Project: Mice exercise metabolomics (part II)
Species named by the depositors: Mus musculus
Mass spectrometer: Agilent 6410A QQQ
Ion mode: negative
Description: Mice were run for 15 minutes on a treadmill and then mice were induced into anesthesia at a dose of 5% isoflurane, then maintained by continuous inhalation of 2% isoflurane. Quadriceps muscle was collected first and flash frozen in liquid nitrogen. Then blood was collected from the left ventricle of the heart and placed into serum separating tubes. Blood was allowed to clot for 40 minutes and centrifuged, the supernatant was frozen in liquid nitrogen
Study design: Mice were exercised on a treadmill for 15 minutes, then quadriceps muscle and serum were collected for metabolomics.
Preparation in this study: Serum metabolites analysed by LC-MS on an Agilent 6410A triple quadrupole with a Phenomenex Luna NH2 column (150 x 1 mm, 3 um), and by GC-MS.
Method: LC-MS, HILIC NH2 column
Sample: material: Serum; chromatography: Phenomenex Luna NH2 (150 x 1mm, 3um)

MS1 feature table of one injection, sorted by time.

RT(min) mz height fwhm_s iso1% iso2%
34.45 171.109 1.5e3 7 - -
34.45 57.040 1.3e3 35 - -
34.45 509.281 1.2e3 9 - -
34.47 361.194 1.9e3 8 - -
34.47 415.231 1.4e3 14 - -
34.49 329.172 1.8e3 11 - -
34.49 279.165 1.3e3 14 - -
34.49 525.279 1.3e3 64 - -
34.50 447.243 1.9e3 9 - -
34.50 307.201 1.9e3 6 - -
34.52 461.248 1.8e3 46 - -
34.52 489.275 1.5e3 8 - -
34.52 413.213 1.3e3 8 - -
34.52 311.175 1.2e3 16 - -
34.52 201.084 1.2e3 13 - -
34.52 363.192 1.2e3 4 - -
34.54 401.216 1.4e3 9 - -
34.55 377.208 1.4e3 17 - -
34.57 329.167 2.0e3 9 - -
34.57 243.128 1.7e3 40 - -
34.57 315.156 1.5e3 8 - -
34.57 301.153 1.3e3 7 - -
34.57 525.271 1.2e3 7 - -
34.59 445.230 1.5e3 17 - -
34.59 339.193 1.3e3 13 - -
34.60 275.122 2.0e3 10 - -
34.60 475.256 1.4e3 8 - -
34.62 259.125 2.2e3 22 - -
34.62 359.185 2.0e3 41 - -
34.62 403.208 1.9e3 20 - -
34.62 211.070 1.5e3 19 - -
34.62 459.247 1.3e3 11 - -
34.64 345.170 2.1e3 13 - -
34.64 173.049 2.0e3 28 - -
34.64 307.198 1.8e3 10 - -
34.64 433.233 1.6e3 28 - -
34.64 461.254 1.6e3 17 - -
34.64 295.171 1.4e3 16 - -
34.64 211.084 1.3e3 10 - -
34.64 495.268 1.3e3 4 - -
34.64 527.276 1.2e3 27 - -
34.65 241.119 2.4e3 14 - -
34.65 451.237 1.4e3 22 - -
34.65 539.278 1.4e3 6 - -
34.65 180.996 1.4e3 8 - -
34.65 291.137 1.3e3 11 - -
34.67 194.938 2.4e3 13 - -
34.67 251.137 1.6e3 12 - -
34.67 385.194 1.2e3 18 - -
34.69 351.218 1.8e3 5 - -
34.69 543.282 1.2e3 36 - -
34.72 280.990 1.4e3 17 - -
34.72 339.192 1.2e3 9 - -
34.74 317.164 2.2e3 10 - -
34.74 431.228 1.9e3 24 - -
34.74 445.235 1.3e3 7 - -
34.75 447.240 2.0e3 9 - -
34.75 325.191 1.6e3 20 - -
34.75 173.083 1.6e3 20 - -
34.75 143.077 1.4e3 22 - -
34.75 286.111 1.4e3 11 - -
34.75 337.203 1.3e3 5 - -
34.75 176.988 1.2e3 15 - -
34.77 213.188 1.8e3 12 - -
34.77 261.137 1.4e3 29 - -
34.77 176.989 1.3e3 70 - -
34.79 213.183 1.6e3 9 - -
34.79 371.184 1.2e3 7 - -
34.80 311.167 1.3e3 6 - -
34.80 525.284 1.2e3 9 - -
34.82 419.216 1.8e3 23 - -
34.82 171.109 1.5e3 8 - -
34.84 477.252 1.9e3 10 - -
34.84 287.123 1.5e3 7 - -
34.85 201.080 1.3e3 10 - -
34.85 415.229 1.3e3 16 - -
34.87 549.295 1.2e3 14 - -
34.89 273.135 1.9e3 22 - -
34.89 313.154 1.2e3 13 - -
34.94 421.222 2.0e3 7 - -
